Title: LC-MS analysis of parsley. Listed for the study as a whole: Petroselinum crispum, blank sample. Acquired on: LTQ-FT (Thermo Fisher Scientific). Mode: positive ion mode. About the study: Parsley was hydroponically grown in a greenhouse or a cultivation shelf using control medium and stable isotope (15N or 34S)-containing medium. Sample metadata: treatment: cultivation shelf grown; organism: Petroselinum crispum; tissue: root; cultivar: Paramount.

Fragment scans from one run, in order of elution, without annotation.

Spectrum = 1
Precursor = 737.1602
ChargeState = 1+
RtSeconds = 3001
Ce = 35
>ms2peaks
721.2397(12)
720.1845(16)
694.0925(20)
653.2028(18)
652.2092(68)
651.3306(13)
607.2377(239)
606.1713(999)
605.1174(226)
563.1924(10)
562.2361(39)
561.3102(23)
521.2458(21)
520.1588(124)
519.2269(59)
404.2968(22)
403.2323(19)
273.0913(45)
272.1142(341)
271.1375(470)

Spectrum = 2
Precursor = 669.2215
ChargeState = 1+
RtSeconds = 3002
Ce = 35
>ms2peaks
661.8665(331)
655.4176(412)
653.6541(832)
652.4207(681)
635.7710(533)
608.5750(155)
604.9756(204)
602.7761(187)
591.4355(220)
573.3484(421)
547.4252(155)
546.2704(217)
542.3177(440)
541.6803(315)
541.0405(187)
530.5865(139)
491.4553(268)
482.5283(267)
454.4721(138)
436.2415(138)
426.1232(154)
358.1713(999)
348.3039(173)
297.1927(138)
284.1405(301)
267.1184(203)

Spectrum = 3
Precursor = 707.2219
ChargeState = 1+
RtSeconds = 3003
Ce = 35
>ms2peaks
690.4813(24)
689.5883(133)
688.9099(49)
577.4046(17)
545.3538(94)
544.7115(13)
520.3938(12)
433.1034(516)
392.3121(25)
391.2435(20)
374.3640(22)
373.2555(12)
271.1548(999)

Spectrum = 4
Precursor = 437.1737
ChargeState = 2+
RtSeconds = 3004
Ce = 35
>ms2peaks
796.4426(54)
742.4214(88)
725.3569(78)
724.2730(222)
595.2040(47)
566.3600(45)
565.3376(144)
564.2823(312)
547.4324(39)
427.9284(372)
427.1950(226)
419.3019(63)
418.3183(73)
404.5481(38)
399.9149(49)
398.9175(730)
390.7503(72)
389.5849(47)
372.7903(217)
371.8589(999)
365.4064(77)
363.7238(190)
362.8740(528)
309.2557(39)
308.1767(342)
294.2611(40)
179.0833(78)
129.9988(80)

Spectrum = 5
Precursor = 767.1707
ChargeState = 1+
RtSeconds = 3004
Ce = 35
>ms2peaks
750.1647(13)
749.0922(36)
723.2242(44)
682.2451(48)
681.1691(193)
636.2404(14)
635.1556(56)
550.1296(169)
549.1497(641)
531.2293(15)
520.3832(14)
519.3263(62)
505.1659(36)
464.1882(15)
463.2493(36)
343.2867(12)
302.2106(165)
301.1064(999)
286.1300(48)
258.1330(87)
257.0899(19)
229.0785(31)

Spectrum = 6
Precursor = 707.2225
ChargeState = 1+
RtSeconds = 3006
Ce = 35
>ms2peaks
689.4183(54)
688.4132(16)
545.3162(76)
433.0831(490)
271.0786(999)

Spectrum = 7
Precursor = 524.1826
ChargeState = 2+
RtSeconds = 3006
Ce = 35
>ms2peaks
771.3680(25)
748.3876(19)
742.2631(19)
741.3181(12)
740.2551(140)
722.3538(26)
611.3322(37)
593.4247(25)
575.5220(12)
515.8521(26)
515.1903(213)
506.4128(25)
505.3003(18)
486.7720(194)
477.7729(22)
459.7303(750)
450.7428(999)
441.7762(31)
433.1733(19)
422.3688(34)
413.2861(42)
408.2285(97)
399.1390(16)
395.2309(18)
386.3209(117)
366.6437(12)
308.1784(155)
178.9648(24)

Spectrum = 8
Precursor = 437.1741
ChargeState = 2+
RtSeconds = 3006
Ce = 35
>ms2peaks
743.4589(42)
742.3280(120)
725.4564(40)
724.3316(134)
582.2938(48)
566.2330(95)
565.2950(110)
564.2723(256)
428.3637(227)
427.5232(459)
419.2942(87)
418.3362(51)
404.6580(80)
399.6962(150)
398.8803(508)
391.1255(69)
372.7110(252)
371.8178(999)
365.3507(100)
363.6621(423)
362.8891(474)
320.1922(46)
309.1698(54)
308.1764(269)
307.2560(53)
294.2121(49)
179.0220(45)
129.9513(92)

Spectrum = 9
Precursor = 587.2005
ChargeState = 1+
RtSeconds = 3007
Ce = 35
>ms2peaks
579.0257(208)
577.8029(108)
574.9504(181)
569.4145(999)
568.2284(886)
528.0342(207)
524.2956(193)
521.9279(369)
520.2443(185)
513.3863(158)
506.1636(254)
477.2595(116)
458.2669(305)
457.0730(108)
455.1716(203)
449.2318(148)
430.2245(162)
424.0038(139)
417.3806(210)
345.2370(167)
339.8754(114)
338.6906(116)
308.3149(114)
293.3436(129)
275.1741(109)
274.0515(184)
261.0391(128)
215.8600(128)

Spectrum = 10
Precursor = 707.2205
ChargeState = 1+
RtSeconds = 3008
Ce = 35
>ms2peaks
689.5292(11)
545.2794(84)
527.3365(11)
433.0966(505)
271.0826(999)

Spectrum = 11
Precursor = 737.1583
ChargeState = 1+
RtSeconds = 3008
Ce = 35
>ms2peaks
719.1585(22)
693.2416(10)
651.1885(77)
605.2033(999)
561.1780(54)
519.1141(234)
489.1955(13)
433.1619(16)
403.1977(23)
313.2452(13)
271.0787(786)

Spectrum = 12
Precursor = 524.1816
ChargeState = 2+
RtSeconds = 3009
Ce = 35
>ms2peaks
771.3179(32)
748.0661(14)
741.4518(16)
740.2726(118)
722.3018(33)
611.3262(42)
593.3423(20)
515.7809(19)
515.1587(153)
506.1899(13)
486.8993(165)
459.8278(656)
450.7896(999)
449.3295(12)
442.3928(17)
441.7075(27)
432.7921(11)
422.2727(20)
413.3091(50)
408.8801(11)
408.1993(72)
399.2323(19)
395.1110(17)
386.8458(14)
386.2065(105)
377.3296(11)
308.1226(116)
178.9951(29)

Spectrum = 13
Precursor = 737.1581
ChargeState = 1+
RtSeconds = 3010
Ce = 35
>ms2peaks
719.3428(25)
718.5518(11)
693.3771(18)
692.6383(11)
651.2356(91)
605.1528(999)
587.2428(14)
561.2258(50)
519.2332(287)
489.2817(19)
433.0748(11)
403.3227(16)
313.2181(18)
271.0547(887)

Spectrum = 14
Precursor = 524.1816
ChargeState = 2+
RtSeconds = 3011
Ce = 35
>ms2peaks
771.2542(16)
748.4182(14)
742.4577(12)
740.3522(129)
722.3288(20)
611.3177(42)
593.2693(28)
515.2665(152)
486.8936(172)
486.2718(10)
477.9456(15)
459.7748(725)
450.7829(999)
449.4258(18)
441.7653(25)
433.0977(17)
422.2744(38)
413.3094(46)
408.2629(77)
399.8271(11)
399.2018(17)
395.1838(15)
386.8677(16)
386.1773(99)
377.4084(11)
366.6928(13)
308.1089(130)
178.9505(28)

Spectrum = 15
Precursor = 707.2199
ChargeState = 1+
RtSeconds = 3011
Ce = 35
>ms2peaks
545.2479(97)
434.0677(18)
433.0853(582)
272.1657(24)
271.0645(999)

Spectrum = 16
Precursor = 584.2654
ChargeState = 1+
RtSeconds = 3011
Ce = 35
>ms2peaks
574.4807(50)
567.3350(27)
566.3142(321)
565.1899(157)
556.6168(36)
551.5589(55)
548.2429(32)
539.7850(49)
537.9200(32)
524.9171(22)
521.2458(50)
519.0233(26)
509.6059(79)
477.2782(21)
455.3759(120)
437.3207(150)
430.8849(30)
407.0491(26)
406.2620(580)
389.2516(74)
364.3984(16)
308.8470(30)
291.2740(19)
277.2084(37)
274.0854(999)
259.2924(72)
242.8540(16)
231.0120(29)

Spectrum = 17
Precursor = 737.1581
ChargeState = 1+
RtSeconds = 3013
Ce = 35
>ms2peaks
719.2128(35)
693.3320(14)
651.2529(91)
605.1493(999)
587.1868(12)
561.2665(50)
524.6643(11)
519.2568(336)
501.1807(10)
489.2289(28)
475.3635(13)
433.1548(21)
403.2518(19)
271.0839(994)

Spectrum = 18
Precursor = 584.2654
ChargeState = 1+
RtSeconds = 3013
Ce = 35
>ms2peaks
574.5797(38)
567.1966(38)
566.3615(374)
565.3586(219)
548.4406(73)
547.1832(40)
523.5712(20)
518.4075(18)
509.5527(45)
500.4705(19)
490.2880(26)
472.9973(21)
455.1961(69)
454.4369(58)
450.3339(28)
437.3271(186)
425.1624(26)
407.1439(24)
406.3710(646)
389.1735(87)
370.9109(24)
297.1530(20)
276.1655(31)
274.1151(999)
259.2435(160)
257.2389(21)
241.1876(17)
199.0508(22)

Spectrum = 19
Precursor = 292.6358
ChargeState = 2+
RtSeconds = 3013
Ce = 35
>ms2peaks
437.2299(20)
432.2339(12)
380.2230(14)
308.0742(122)
283.6408(999)
277.1961(78)
275.1979(44)
274.2695(58)
269.5848(42)
260.9496(13)
259.2321(73)
250.9706(21)
248.9274(11)
236.1414(55)
228.4047(12)
214.5930(13)
207.2050(14)
201.1474(12)
178.9193(21)
175.2082(28)
172.9791(12)
165.0279(28)
154.0444(27)
153.0909(12)
145.0339(19)
138.9767(12)
130.0431(36)
123.0579(16)

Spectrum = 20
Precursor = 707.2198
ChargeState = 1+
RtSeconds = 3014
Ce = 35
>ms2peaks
545.2549(79)
434.1168(30)
433.0802(566)
272.1921(40)
271.0751(999)

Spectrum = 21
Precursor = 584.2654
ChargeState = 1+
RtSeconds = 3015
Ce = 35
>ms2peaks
575.4619(20)
574.6974(53)
568.9003(19)
567.2291(17)
566.2741(422)
565.3787(218)
555.7887(35)
548.1324(70)
528.3536(41)
524.4074(28)
521.4557(19)
502.2591(25)
484.4431(21)
455.3316(91)
454.2856(58)
437.3032(222)
431.2800(21)
425.0312(25)
407.0043(60)
406.2751(501)
389.3630(76)
388.4787(41)
371.0430(40)
277.2292(54)
274.1606(999)
259.1422(198)
257.0814(20)
199.0021(32)

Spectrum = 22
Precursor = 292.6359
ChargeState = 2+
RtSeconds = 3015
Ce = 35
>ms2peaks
437.1752(11)
432.2089(13)
380.2041(21)
308.1085(136)
283.6305(999)
277.2749(72)
275.2751(37)
274.3374(77)
269.7296(55)
261.3702(14)
259.1440(46)
255.1663(12)
251.0828(22)
236.0657(34)
231.0999(12)
214.5871(19)
205.1391(16)
203.1676(12)
179.0738(12)
178.2560(11)
175.1725(21)
165.0171(18)
154.0252(31)
152.9986(13)
144.9500(19)
139.0352(11)
130.0226(36)
123.0732(12)

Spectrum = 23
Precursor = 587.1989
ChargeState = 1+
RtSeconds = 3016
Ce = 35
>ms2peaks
578.7700(295)
578.0814(330)
570.3322(132)
569.2634(599)
568.4061(999)
566.2314(122)
557.8590(210)
551.2460(147)
550.4048(158)
548.4827(141)
547.6393(153)
543.0996(552)
521.9016(195)
511.7142(205)
506.3696(480)
469.1030(136)
457.1652(313)
440.2755(165)
432.8514(151)
430.2616(171)
416.2678(189)
406.3730(362)
405.3703(127)
400.0579(160)
356.6835(155)
345.3173(130)
275.3268(210)
271.1570(155)

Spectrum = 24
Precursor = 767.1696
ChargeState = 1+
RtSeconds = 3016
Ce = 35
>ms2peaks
749.2108(51)
748.2577(34)
737.2643(11)
723.1235(26)
681.1508(97)
635.2483(210)
591.0932(11)
549.1995(508)
519.1716(51)
505.1915(14)
463.2714(29)
433.2199(11)
397.3333(11)
343.1304(18)
301.1642(999)
286.1823(22)
258.0934(63)
257.0707(20)
249.0752(49)
229.0805(27)

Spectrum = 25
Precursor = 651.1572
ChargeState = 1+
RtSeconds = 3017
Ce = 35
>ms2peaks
565.1220(56)
519.1924(669)
501.2771(13)
475.1475(37)
433.1331(49)
403.2655(24)
313.1976(10)
271.1404(999)

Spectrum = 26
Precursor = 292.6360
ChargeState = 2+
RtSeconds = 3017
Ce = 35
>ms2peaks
432.1306(17)
404.3479(12)
380.2696(23)
308.1927(128)
284.2300(27)
283.5907(999)
277.2106(72)
275.1377(65)
274.0916(43)
269.6544(66)
259.2020(57)
255.4531(14)
250.9925(21)
249.7336(11)
236.1985(32)
235.5984(18)
234.7429(16)
214.5400(25)
205.1863(17)
179.0895(14)
175.1250(11)
165.0176(24)
153.8857(40)
152.9758(12)
144.9894(15)
130.0231(28)
123.0394(21)
106.8620(16)

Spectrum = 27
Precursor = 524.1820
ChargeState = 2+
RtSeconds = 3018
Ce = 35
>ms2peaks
771.2443(13)
748.3244(22)
742.3685(13)
741.2062(36)
740.2336(101)
723.2898(11)
722.3808(15)
611.2759(24)
594.3270(22)
593.2307(31)
515.4027(207)
486.8945(192)
460.7926(27)
459.8799(862)
451.7780(25)
450.8741(999)
442.3857(16)
441.6530(26)
422.3069(30)
413.3259(22)
408.7910(22)
408.1643(69)
403.9226(11)
399.3372(15)
395.2828(20)
386.3227(80)
308.1132(122)
178.9232(31)

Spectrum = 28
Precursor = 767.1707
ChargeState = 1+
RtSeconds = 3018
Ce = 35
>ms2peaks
749.5354(36)
748.7484(54)
744.5497(10)
737.4893(18)
736.7493(25)
723.4715(12)
722.8401(14)
681.1680(90)
635.2004(295)
591.1497(27)
549.1302(474)
519.3325(49)
463.0730(34)
433.3799(17)
343.2100(12)
301.2053(999)
286.1742(28)
258.1664(78)
249.1609(37)
229.0216(15)

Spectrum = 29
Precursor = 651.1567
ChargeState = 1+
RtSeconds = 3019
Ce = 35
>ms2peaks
633.2571(13)
565.1414(54)
519.1346(655)
501.2162(17)
475.1482(34)
433.1314(52)
403.2661(23)
313.1747(10)
271.0852(999)

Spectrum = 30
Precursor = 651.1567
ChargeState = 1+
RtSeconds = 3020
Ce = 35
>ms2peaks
633.1392(14)
566.2505(22)
565.1390(60)
520.1323(189)
519.1683(635)
501.1483(13)
476.3362(12)
475.2157(35)
434.2550(12)
433.1042(45)
403.2018(30)
272.1292(167)
271.1096(999)

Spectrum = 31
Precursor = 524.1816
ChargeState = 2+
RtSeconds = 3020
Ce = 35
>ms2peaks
789.5126(14)
771.2296(17)
748.2973(14)
742.3143(14)
741.3023(45)
740.2421(131)
722.3776(45)
611.3115(26)
593.2611(40)
516.2854(17)
515.4142(195)
487.6748(17)
486.8513(199)
477.7460(13)
460.8823(35)
459.8812(999)
451.3840(253)
450.7536(777)
442.5016(18)
441.7429(28)
436.3376(16)
422.2163(23)
413.2104(22)
408.3326(98)
395.4371(40)
386.3682(77)
308.0911(140)
179.0917(32)

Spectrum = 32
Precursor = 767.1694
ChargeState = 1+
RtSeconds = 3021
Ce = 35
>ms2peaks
749.2935(75)
748.3261(32)
737.2322(50)
736.3609(11)
723.1864(20)
681.2209(88)
635.1686(360)
591.3763(25)
549.1318(330)
531.2713(11)
519.1915(56)
505.3171(20)
462.9620(29)
434.4979(11)
343.2792(16)
301.1196(999)
286.1866(30)
258.1471(54)
256.9362(12)
249.1603(48)
229.1371(10)

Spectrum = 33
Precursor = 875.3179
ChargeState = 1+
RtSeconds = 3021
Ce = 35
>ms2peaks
863.1089(251)
857.3915(288)
856.4945(999)
831.8797(237)
830.5151(218)
799.8967(83)
789.4283(118)
745.2811(503)
744.1834(192)
730.5754(133)
728.4009(119)
727.4640(247)
726.0649(90)
714.4301(90)
712.2794(158)
709.4090(148)
694.7448(104)
682.2411(161)
653.4294(83)
615.3990(90)
600.4766(205)
597.4391(285)
584.0060(148)
568.4341(126)
567.4131(189)
564.3740(96)
549.3139(162)
270.0168(97)

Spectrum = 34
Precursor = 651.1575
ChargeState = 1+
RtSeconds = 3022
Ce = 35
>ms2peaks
633.2723(11)
565.1736(60)
519.1488(618)
501.2090(14)
475.1463(31)
433.1221(49)
403.2609(23)
271.1089(999)

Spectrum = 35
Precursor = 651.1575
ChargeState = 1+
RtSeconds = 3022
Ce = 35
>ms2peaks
633.2283(12)
566.1808(10)
565.0939(74)
520.1509(130)
519.1547(659)
501.1948(13)
475.1767(36)
434.1112(10)
433.1402(47)
403.1935(26)
272.1921(109)
271.1199(999)

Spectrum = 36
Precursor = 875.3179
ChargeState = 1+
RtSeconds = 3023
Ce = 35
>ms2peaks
861.4003(403)
857.3013(840)
856.3250(999)
842.2706(148)
831.5530(373)
830.5049(257)
812.5871(225)
802.8842(458)
798.7401(320)
795.5108(225)
782.1370(230)
746.4404(380)
745.7704(470)
727.6863(500)
712.5229(273)
708.9545(148)
694.3279(224)
651.0768(164)
613.3220(213)
599.4785(227)
579.2574(132)
568.5396(241)
567.3173(820)
566.3801(421)
544.4814(151)
536.6586(164)
456.2352(451)
287.0714(163)

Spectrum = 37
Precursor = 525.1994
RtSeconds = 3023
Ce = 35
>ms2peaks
516.2416(86)
515.4864(149)
508.3049(16)
507.2685(34)
487.9120(73)
487.0288(173)
460.8749(196)
460.0428(999)
452.3431(29)
451.4525(811)
450.7401(370)
443.0130(25)
442.1011(34)
437.0317(12)
422.6657(38)
414.4751(13)
409.2439(16)
408.4616(86)
404.9536(17)
399.9500(30)
396.0216(33)
393.1497(51)
387.2635(14)
386.4663(61)
309.2907(39)
308.1940(115)
179.1194(30)

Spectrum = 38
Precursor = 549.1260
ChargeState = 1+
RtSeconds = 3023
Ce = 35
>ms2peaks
531.2961(38)
530.6640(14)
505.1817(59)
463.1179(283)
417.0759(13)
301.1188(999)

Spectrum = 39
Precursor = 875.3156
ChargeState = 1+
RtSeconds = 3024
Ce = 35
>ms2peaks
857.5744(828)
856.5588(698)
844.9488(171)
839.5198(232)
830.5675(123)
828.8494(143)
828.2241(133)
820.8685(191)
793.6804(232)
774.5143(143)
746.3755(750)
745.4318(999)
728.4455(348)
727.7629(466)
713.2174(143)
710.5092(113)
709.3189(145)
683.4157(103)
642.5115(216)
625.4982(103)
623.2473(262)
616.4036(113)
568.3531(144)
548.4821(203)
491.1831(201)
411.0643(190)
338.0447(123)
258.9143(116)

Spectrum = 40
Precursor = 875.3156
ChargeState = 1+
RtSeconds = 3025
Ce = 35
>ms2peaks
858.6520(296)
857.9284(999)
839.2606(117)
831.5504(153)
828.7772(216)
821.4124(387)
800.5816(191)
797.9910(205)
745.3260(181)
729.8259(144)
729.1050(142)
728.3265(214)
726.0737(142)
710.1903(337)
704.2083(105)
697.4095(158)
628.7005(191)
618.4113(375)
614.3057(119)
605.3216(179)
549.2393(204)
541.1835(142)
524.8699(228)
509.2998(203)
500.1201(154)
474.2809(129)
389.1554(241)
278.2739(216)

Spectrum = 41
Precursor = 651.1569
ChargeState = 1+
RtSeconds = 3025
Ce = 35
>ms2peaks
633.2160(11)
607.2693(11)
566.2068(16)
565.0746(70)
520.1313(150)
519.1423(653)
501.2631(15)
476.2650(10)
475.2038(37)
434.1191(12)
433.1223(48)
403.2825(24)
272.1169(133)
271.1110(999)

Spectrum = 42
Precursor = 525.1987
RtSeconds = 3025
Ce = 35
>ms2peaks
515.9452(405)
507.4802(74)
506.7937(27)
487.8360(164)
487.1297(218)
481.4526(17)
479.3652(26)
478.4641(24)
460.8673(400)
460.0676(999)
452.3922(40)
451.7708(475)
451.0645(896)
442.2186(85)
423.3170(19)
414.0662(26)
409.2168(42)
405.4630(14)
393.0768(109)
386.8627(107)
386.0773(36)
370.8144(17)
363.8279(23)
310.2324(21)
309.2896(46)
308.1672(116)
179.0746(49)
162.0171(19)

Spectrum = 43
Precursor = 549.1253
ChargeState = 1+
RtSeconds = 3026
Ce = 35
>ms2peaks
531.1520(38)
505.1996(64)
463.0510(301)
301.1187(999)

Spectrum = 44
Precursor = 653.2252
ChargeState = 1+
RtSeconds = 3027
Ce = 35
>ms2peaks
635.2339(91)
634.3269(45)
623.0645(136)
617.1553(53)
593.2628(25)
587.1969(29)
567.1606(88)
566.1277(101)
521.2178(444)
520.1550(788)
519.1896(276)
503.1115(24)
477.3429(34)
476.2141(68)
435.1932(24)
434.1888(31)
433.1386(33)
419.3478(24)
401.2723(26)
365.2280(36)
325.2774(60)
323.2544(133)
313.0863(86)
311.2149(56)
295.1593(43)
273.0782(303)
272.0916(960)
271.1027(999)

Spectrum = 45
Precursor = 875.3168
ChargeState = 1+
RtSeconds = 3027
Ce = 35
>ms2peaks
858.6882(288)
857.7633(410)
846.2679(560)
828.3910(439)
814.5201(530)
813.6647(318)
780.6757(508)
773.2068(408)
772.1623(388)
761.6846(288)
747.0536(560)
729.3156(735)
728.5148(999)
683.4610(347)
681.4512(378)
627.5557(232)
612.5370(227)
519.4542(408)
502.5512(285)
422.2054(617)
384.3335(260)
374.3712(257)
324.8506(561)

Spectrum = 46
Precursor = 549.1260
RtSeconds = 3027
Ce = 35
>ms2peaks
531.2397(33)
530.5873(11)
505.2106(58)
463.0724(284)
301.1028(999)

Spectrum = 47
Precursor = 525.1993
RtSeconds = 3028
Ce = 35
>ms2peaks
516.8614(30)
515.8610(419)
507.4390(66)
506.5054(34)
487.9034(115)
487.2530(140)
481.4520(33)
478.7861(25)
460.9052(489)
460.1108(895)
451.8113(503)
451.1003(999)
450.2634(48)
442.9050(44)
442.1157(56)
436.4917(28)
409.2406(81)
408.4759(79)
405.0720(25)
399.6768(24)
396.2856(33)
393.1381(171)
387.2328(43)
386.4423(84)
309.1947(47)
308.1984(173)
231.2168(30)
179.0802(49)

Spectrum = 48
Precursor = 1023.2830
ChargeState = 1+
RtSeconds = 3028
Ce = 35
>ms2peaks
1004.9845(999)
991.5724(581)
891.1757(398)
844.3447(733)
584.8987(457)

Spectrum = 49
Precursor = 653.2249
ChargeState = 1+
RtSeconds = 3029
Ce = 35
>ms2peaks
635.3171(109)
634.1983(48)
623.1270(107)
617.2359(50)
605.1893(46)
599.2127(25)
587.2625(44)
567.2144(34)
566.1655(110)
521.2874(256)
520.1470(999)
519.1750(223)
476.2473(35)
434.2086(79)
433.1332(32)
419.2931(24)
404.1755(31)
401.2010(32)
365.2053(22)
325.2040(61)
323.1571(144)
313.0851(94)
311.2367(73)
295.2064(63)
283.1588(24)
273.1871(147)
272.1391(898)
271.0843(967)

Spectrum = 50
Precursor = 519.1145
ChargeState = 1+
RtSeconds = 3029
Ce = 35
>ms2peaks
433.2106(31)
271.0872(999)

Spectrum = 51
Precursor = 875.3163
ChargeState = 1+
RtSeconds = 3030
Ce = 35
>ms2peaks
857.4905(877)
828.3248(336)
813.2022(155)
746.4412(999)
744.0147(421)
729.7808(129)
728.2064(850)
718.3233(183)
711.5149(196)
696.2493(128)
671.5255(115)
601.3632(142)
588.0154(169)
580.7302(157)
564.1840(183)
533.6550(182)
480.4542(182)
433.4771(182)
384.2127(128)
295.8765(128)
276.9373(115)
